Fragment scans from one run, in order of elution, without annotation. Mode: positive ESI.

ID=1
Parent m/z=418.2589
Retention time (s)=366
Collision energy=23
| m/z | height |
| --- | --- |
| 59.9631 | 78 |
| 84.0600 | 100 |
| 114.0903 | 82 |
| 278.1969 | 81 |
| 287.8797 | 90 |
| 387.7011 | 82 |
END

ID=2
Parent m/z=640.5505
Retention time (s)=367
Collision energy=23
| m/z | height |
| --- | --- |
| 80.9938 | 91 |
| 112.0727 | 94 |
| 155.9745 | 100 |
| 163.1799 | 90 |
| 204.9290 | 88 |
| 530.9300 | 97 |
END

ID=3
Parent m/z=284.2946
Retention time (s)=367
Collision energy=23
| m/z | height |
| --- | --- |
| 284.2944 | 100 |
END

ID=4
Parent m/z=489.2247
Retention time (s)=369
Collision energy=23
| m/z | height |
| --- | --- |
| 377.1874 | 59 |
| 433.2499 | 77 |
| 489.2252 | 100 |
END

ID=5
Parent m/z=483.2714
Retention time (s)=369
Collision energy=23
| m/z | height |
| --- | --- |
| 89.0598 | 58 |
| 100.0967 | 63 |
| 133.0857 | 63 |
| 166.9910 | 60 |
| 202.0893 | 100 |
END

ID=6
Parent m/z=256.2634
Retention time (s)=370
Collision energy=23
| m/z | height |
| --- | --- |
| 256.2632 | 100 |
END

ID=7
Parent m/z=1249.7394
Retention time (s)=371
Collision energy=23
| m/z | height |
| --- | --- |
| 884.6019 | 1 |
| 1249.7388 | 100 |
END

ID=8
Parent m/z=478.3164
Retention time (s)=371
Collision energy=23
| m/z | height |
| --- | --- |
| 51.0355 | 72 |
| 69.9815 | 55 |
| 73.9971 | 52 |
| 75.0515 | 55 |
| 226.8126 | 60 |
| 228.9606 | 100 |
| 228.9735 | 91 |
| 326.8844 | 53 |
| 399.3245 | 57 |
END

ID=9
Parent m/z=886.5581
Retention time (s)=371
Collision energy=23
| m/z | height |
| --- | --- |
| 184.0733 | 100 |
| 252.0717 | 58 |
| 254.0565 | 60 |
| 387.7160 | 59 |
| 401.0703 | 61 |
| 455.7263 | 56 |
| 474.1372 | 51 |
| 475.3499 | 59 |
| 571.6601 | 56 |
| 799.5319 | 68 |
END

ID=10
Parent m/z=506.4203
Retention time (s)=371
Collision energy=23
| m/z | height |
| --- | --- |
| 62.0728 | 86 |
| 87.8620 | 87 |
| 122.0329 | 89 |
| 123.8706 | 100 |
| 202.7988 | 82 |
| 224.7817 | 90 |
| 307.9240 | 83 |
END

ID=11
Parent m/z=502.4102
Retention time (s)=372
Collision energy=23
| m/z | height |
| --- | --- |
| 76.9206 | 21 |
| 82.0712 | 20 |
| 139.8586 | 24 |
| 149.0449 | 48 |
| 167.0557 | 24 |
| 235.2079 | 23 |
| 272.0868 | 23 |
| 281.0511 | 59 |
| 299.0614 | 88 |
| 319.3857 | 27 |
| 342.3659 | 20 |
| 397.2007 | 24 |
| 415.0371 | 100 |
| 471.4034 | 29 |
| 489.4145 | 53 |
END

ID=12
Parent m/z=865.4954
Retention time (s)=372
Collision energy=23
| m/z | height |
| --- | --- |
| 509.2023 | 1 |
| 865.4951 | 100 |
END

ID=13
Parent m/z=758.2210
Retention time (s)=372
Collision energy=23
| m/z | height |
| --- | --- |
| 89.0234 | 5 |
| 125.9170 | 5 |
| 149.0451 | 8 |
| 167.0554 | 7 |
| 170.0797 | 5 |
| 184.0731 | 32 |
| 221.0837 | 27 |
| 225.0432 | 9 |
| 231.7352 | 5 |
| 239.0956 | 27 |
| 281.0507 | 58 |
| 295.1043 | 8 |
| 299.0616 | 100 |
| 341.0178 | 14 |
| 355.0697 | 53 |
| 359.0283 | 44 |
| 369.1219 | 5 |
| 415.0368 | 53 |
| 429.0886 | 75 |
| 475.0007 | 6 |
| 503.1071 | 73 |
| 758.2199 | 9 |
END

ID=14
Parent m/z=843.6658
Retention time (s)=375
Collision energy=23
| m/z | height |
| --- | --- |
| 202.0776 | 4 |
| 339.2886 | 7 |
| 407.2551 | 10 |
| 459.2476 | 39 |
| 505.2317 | 100 |
| 506.2353 | 8 |
| 559.3835 | 9 |
END

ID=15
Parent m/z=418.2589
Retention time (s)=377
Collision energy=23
| m/z | height |
| --- | --- |
| 52.0194 | 45 |
| 202.0659 | 100 |
| 202.0894 | 92 |
| 228.9656 | 79 |
| 234.1162 | 48 |
| 316.2457 | 54 |
END

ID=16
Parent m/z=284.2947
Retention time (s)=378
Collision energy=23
| m/z | height |
| --- | --- |
| 284.2944 | 100 |
END

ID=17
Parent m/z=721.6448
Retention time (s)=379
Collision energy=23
| m/z | height |
| --- | --- |
| 167.8765 | 1 |
| 183.8607 | 1 |
| 184.0733 | 18 |
| 201.1496 | 1 |
| 380.3161 | 2 |
| 467.3616 | 2 |
| 721.6442 | 100 |
END

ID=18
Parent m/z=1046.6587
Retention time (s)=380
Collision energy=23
| m/z | height |
| --- | --- |
| 884.6007 | 1 |
| 1046.6572 | 100 |
END

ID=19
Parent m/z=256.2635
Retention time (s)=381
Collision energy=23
| m/z | height |
| --- | --- |
| 256.2632 | 100 |
END

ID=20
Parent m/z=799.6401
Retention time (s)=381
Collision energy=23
| m/z | height |
| --- | --- |
| 98.8559 | 8 |
| 106.9761 | 6 |
| 184.0733 | 100 |
| 185.0772 | 7 |
| 202.0892 | 14 |
| 204.2211 | 7 |
| 228.9631 | 13 |
| 301.9474 | 7 |
| 403.2332 | 12 |
| 515.3588 | 30 |
| 558.0648 | 7 |
| 569.6754 | 8 |
| 622.1942 | 8 |
| 746.0756 | 7 |
| 767.4157 | 7 |
END

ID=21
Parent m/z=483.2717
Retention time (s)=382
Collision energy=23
| m/z | height |
| --- | --- |
| 55.0691 | 48 |
| 84.0482 | 41 |
| 116.9534 | 41 |
| 126.0915 | 36 |
| 202.0893 | 88 |
| 202.9621 | 38 |
| 228.9652 | 100 |
| 293.8749 | 39 |
| 467.3564 | 47 |
| 475.1059 | 39 |
END

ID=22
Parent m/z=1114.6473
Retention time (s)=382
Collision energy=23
| m/z | height |
| --- | --- |
| 202.0892 | 4 |
| 228.9591 | 4 |
| 1046.6583 | 100 |
| 1047.6588 | 12 |
| 1068.6384 | 14 |
END

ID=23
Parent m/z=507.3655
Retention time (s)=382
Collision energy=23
| m/z | height |
| --- | --- |
| 93.9813 | 1 |
| 228.9633 | 1 |
| 507.3653 | 100 |
END

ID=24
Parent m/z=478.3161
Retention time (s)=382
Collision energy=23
| m/z | height |
| --- | --- |
| 202.0893 | 100 |
| 217.8994 | 55 |
| 228.9689 | 59 |
| 327.7242 | 59 |
END

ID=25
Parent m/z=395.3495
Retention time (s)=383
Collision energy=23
| m/z | height |
| --- | --- |
| 55.5599 | 2 |
| 65.2410 | 1 |
| 65.2517 | 1 |
| 66.2514 | 1 |
| 72.4438 | 2 |
| 85.1743 | 1 |
| 92.5895 | 1 |
| 163.1029 | 2 |
| 182.4778 | 2 |
| 189.7057 | 1 |
| 295.6653 | 1 |
| 371.4270 | 1 |
| 395.3492 | 100 |
END

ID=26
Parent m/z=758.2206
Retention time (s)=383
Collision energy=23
| m/z | height |
| --- | --- |
| 134.0271 | 5 |
| 135.0226 | 5 |
| 149.0448 | 8 |
| 167.0555 | 5 |
| 184.0731 | 22 |
| 202.0892 | 8 |
| 207.9980 | 6 |
| 221.0845 | 22 |
| 225.0440 | 10 |
| 228.9681 | 6 |
| 239.0956 | 17 |
| 281.0513 | 40 |
| 295.1041 | 10 |
| 299.0616 | 100 |
| 341.0175 | 20 |
| 355.0699 | 42 |
| 359.0288 | 41 |
| 363.6951 | 5 |
| 415.0361 | 40 |
| 429.0889 | 74 |
| 503.1086 | 59 |
| 698.5323 | 8 |
END

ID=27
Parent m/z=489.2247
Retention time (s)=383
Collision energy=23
| m/z | height |
| --- | --- |
| 216.2496 | 1 |
| 247.3097 | 2 |
| 377.1884 | 6 |
| 391.0229 | 2 |
| 400.9840 | 2 |
| 433.2529 | 7 |
| 471.4066 | 2 |
| 489.2253 | 100 |
END

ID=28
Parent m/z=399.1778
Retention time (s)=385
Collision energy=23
| m/z | height |
| --- | --- |
| 54.0284 | 1 |
| 116.1070 | 1 |
| 127.1117 | 1 |
| 134.1175 | 1 |
| 179.1809 | 1 |
| 210.1756 | 1 |
| 228.9615 | 1 |
| 282.2047 | 1 |
| 316.3599 | 1 |
| 380.3524 | 1 |
| 399.1776 | 100 |
END

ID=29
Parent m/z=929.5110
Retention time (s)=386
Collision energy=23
| m/z | height |
| --- | --- |
| 228.9676 | 1 |
| 286.9900 | 23 |
| 793.4955 | 1 |
| 929.5112 | 100 |
END

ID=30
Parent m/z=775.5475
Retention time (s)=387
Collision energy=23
| m/z | height |
| --- | --- |
| 163.1350 | 5 |
| 184.0734 | 100 |
| 185.0775 | 10 |
| 202.0894 | 10 |
| 226.9250 | 5 |
| 339.2885 | 24 |
| 395.4389 | 5 |
| 395.4763 | 5 |
| 471.2117 | 5 |
| 716.4285 | 6 |
END

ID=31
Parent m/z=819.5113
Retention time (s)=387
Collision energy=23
| m/z | height |
| --- | --- |
| 184.0733 | 1 |
| 228.9666 | 1 |
| 463.2195 | 1 |
| 481.2304 | 1 |
| 819.5106 | 100 |
END

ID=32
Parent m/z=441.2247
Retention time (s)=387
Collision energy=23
| m/z | height |
| --- | --- |
| 95.0208 | 1 |
| 375.4599 | 1 |
| 400.8136 | 1 |
| 441.2244 | 100 |
END

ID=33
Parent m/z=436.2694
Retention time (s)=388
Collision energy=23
| m/z | height |
| --- | --- |
| 77.0253 | 72 |
| 83.8908 | 75 |
| 143.0525 | 100 |
| 210.9847 | 78 |
| 222.9478 | 87 |
END

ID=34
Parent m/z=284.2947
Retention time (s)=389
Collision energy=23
| m/z | height |
| --- | --- |
| 284.2944 | 100 |
END

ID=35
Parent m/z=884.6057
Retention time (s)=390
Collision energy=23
| m/z | height |
| --- | --- |
| 283.0188 | 1 |
| 884.6042 | 100 |
END

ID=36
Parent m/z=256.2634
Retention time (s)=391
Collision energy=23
| m/z | height |
| --- | --- |
| 202.0777 | 1 |
| 256.2634 | 100 |
END

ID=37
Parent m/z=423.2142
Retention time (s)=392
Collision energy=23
| m/z | height |
| --- | --- |
| 78.0517 | 1 |
| 122.1605 | 1 |
| 145.1521 | 1 |
| 153.1103 | 1 |
| 273.7346 | 2 |
| 423.2138 | 100 |
END

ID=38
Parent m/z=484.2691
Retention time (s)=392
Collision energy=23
| m/z | height |
| --- | --- |
| 107.9670 | 9 |
| 167.0741 | 9 |
| 228.9646 | 13 |
| 353.6586 | 10 |
| 412.6700 | 8 |
| 484.2749 | 100 |
END

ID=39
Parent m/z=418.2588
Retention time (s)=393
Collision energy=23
| m/z | height |
| --- | --- |
| 56.9214 | 41 |
| 66.0989 | 44 |
| 71.0249 | 43 |
| 155.1070 | 51 |
| 228.9672 | 100 |
| 289.8741 | 49 |
END

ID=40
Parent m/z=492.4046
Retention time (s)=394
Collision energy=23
| m/z | height |
| --- | --- |
| 67.0951 | 50 |
| 202.0894 | 100 |
| 228.9625 | 84 |
| 239.0071 | 45 |
| 417.9363 | 52 |
END

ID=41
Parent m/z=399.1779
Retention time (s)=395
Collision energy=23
| m/z | height |
| --- | --- |
| 57.0698 | 1 |
| 89.0045 | 1 |
| 100.9060 | 1 |
| 127.1118 | 1 |
| 134.1178 | 1 |
| 153.1204 | 1 |
| 380.3512 | 1 |
| 381.3553 | 2 |
| 399.1776 | 100 |
END

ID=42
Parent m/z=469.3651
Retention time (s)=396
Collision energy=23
| m/z | height |
| --- | --- |
| 79.8952 | 2 |
| 116.0134 | 2 |
| 172.8252 | 2 |
| 179.8546 | 2 |
| 224.1497 | 2 |
| 228.9789 | 2 |
| 234.7437 | 2 |
| 469.3653 | 100 |
END

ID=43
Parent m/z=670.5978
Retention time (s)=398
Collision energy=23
| m/z | height |
| --- | --- |
| 98.0493 | 45 |
| 169.8390 | 47 |
| 184.0736 | 52 |
| 228.9631 | 100 |
| 264.1559 | 47 |
| 511.6765 | 43 |
END

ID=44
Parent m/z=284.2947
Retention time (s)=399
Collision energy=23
| m/z | height |
| --- | --- |
| 284.2945 | 100 |
END

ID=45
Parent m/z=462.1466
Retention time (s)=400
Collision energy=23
| m/z | height |
| --- | --- |
| 136.8892 | 78 |
| 149.8710 | 100 |
| 193.0868 | 73 |
| 199.7766 | 80 |
| 228.9686 | 92 |
| 244.2229 | 82 |
| 293.0423 | 84 |
END

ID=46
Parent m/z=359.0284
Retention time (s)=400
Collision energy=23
| m/z | height |
| --- | --- |
| 52.0794 | 7 |
| 194.8905 | 6 |
| 299.2468 | 7 |
| 341.0183 | 28 |
| 359.0291 | 100 |
END

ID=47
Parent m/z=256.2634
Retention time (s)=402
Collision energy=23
| m/z | height |
| --- | --- |
| 256.2632 | 100 |
END

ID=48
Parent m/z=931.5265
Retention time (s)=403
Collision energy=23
| m/z | height |
| --- | --- |
| 286.9901 | 20 |
| 931.5261 | 100 |
END

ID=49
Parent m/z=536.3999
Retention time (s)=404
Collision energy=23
| m/z | height |
| --- | --- |
| 535.3956 | 1 |
| 536.3996 | 100 |
END

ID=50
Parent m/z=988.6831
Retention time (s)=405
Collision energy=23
| m/z | height |
| --- | --- |
| 341.3044 | 12 |
| 627.5334 | 100 |
| 628.5391 | 6 |
| 666.4846 | 6 |
| 725.5557 | 7 |
| 726.5597 | 4 |
| 920.5280 | 5 |
| 931.5261 | 37 |
| 970.5490 | 4 |
END

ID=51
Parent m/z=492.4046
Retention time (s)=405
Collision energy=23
| m/z | height |
| --- | --- |
| 67.9015 | 84 |
| 92.1205 | 73 |
| 209.1170 | 82 |
| 228.9712 | 100 |
| 461.2358 | 87 |
| 492.4117 | 84 |
END

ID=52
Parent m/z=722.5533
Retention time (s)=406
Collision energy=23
| m/z | height |
| --- | --- |
| 86.0965 | 1 |
| 184.0733 | 6 |
| 185.0772 | 1 |
| 502.4984 | 1 |
| 520.5085 | 2 |
| 521.5117 | 1 |
| 693.0106 | 2 |
| 693.5133 | 1 |
| 722.5526 | 100 |
END

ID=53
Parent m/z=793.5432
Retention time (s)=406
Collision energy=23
| m/z | height |
| --- | --- |
| 184.0732 | 11 |
| 542.4900 | 6 |
| 666.4819 | 52 |
| 725.5552 | 100 |
| 793.5380 | 6 |
END

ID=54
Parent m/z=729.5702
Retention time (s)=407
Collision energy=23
| m/z | height |
| --- | --- |
| 184.0732 | 62 |
| 670.4968 | 5 |
| 711.5599 | 100 |
| 729.5680 | 7 |
END

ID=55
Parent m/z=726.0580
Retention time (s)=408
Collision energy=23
| m/z | height |
| --- | --- |
| 86.0964 | 9 |
| 542.4902 | 30 |
| 543.4935 | 7 |
| 666.4822 | 100 |
| 667.4856 | 35 |
END

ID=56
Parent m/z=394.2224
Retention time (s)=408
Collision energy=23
| m/z | height |
| --- | --- |
| 79.8809 | 32 |
| 79.9471 | 30 |
| 89.9180 | 32 |
| 228.9685 | 100 |
| 266.1197 | 30 |
| 271.9518 | 33 |
| 318.7991 | 27 |
| 336.2103 | 32 |
END

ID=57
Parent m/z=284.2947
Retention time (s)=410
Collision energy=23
| m/z | height |
| --- | --- |
| 284.2944 | 100 |
END

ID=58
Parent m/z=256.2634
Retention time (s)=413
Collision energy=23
| m/z | height |
| --- | --- |
| 256.2632 | 100 |
END

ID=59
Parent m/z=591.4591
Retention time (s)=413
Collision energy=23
| m/z | height |
| --- | --- |
| 591.4586 | 100 |
END

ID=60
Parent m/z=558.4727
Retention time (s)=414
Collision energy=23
| m/z | height |
| --- | --- |
| 82.9722 | 11 |
| 86.9341 | 11 |
| 89.0599 | 12 |
| 98.9950 | 10 |
| 121.1548 | 12 |
| 133.0862 | 12 |
| 228.9627 | 14 |
| 287.0326 | 11 |
| 397.3318 | 12 |
| 558.4673 | 100 |
END

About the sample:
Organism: Homo sapiens
MS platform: Thermo Orbitrap Exploris 240
Material: cultured fibroblast cells
Strain: HFF-hTERT fibroblasts
Time: 24 hours post infection
Treatment: mock infection
Sample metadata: infection status: Uninfected; chromatography: Reversed phase; Phenomenex Kinetex C18 (100 x 2.1mm,2.6um)
Study: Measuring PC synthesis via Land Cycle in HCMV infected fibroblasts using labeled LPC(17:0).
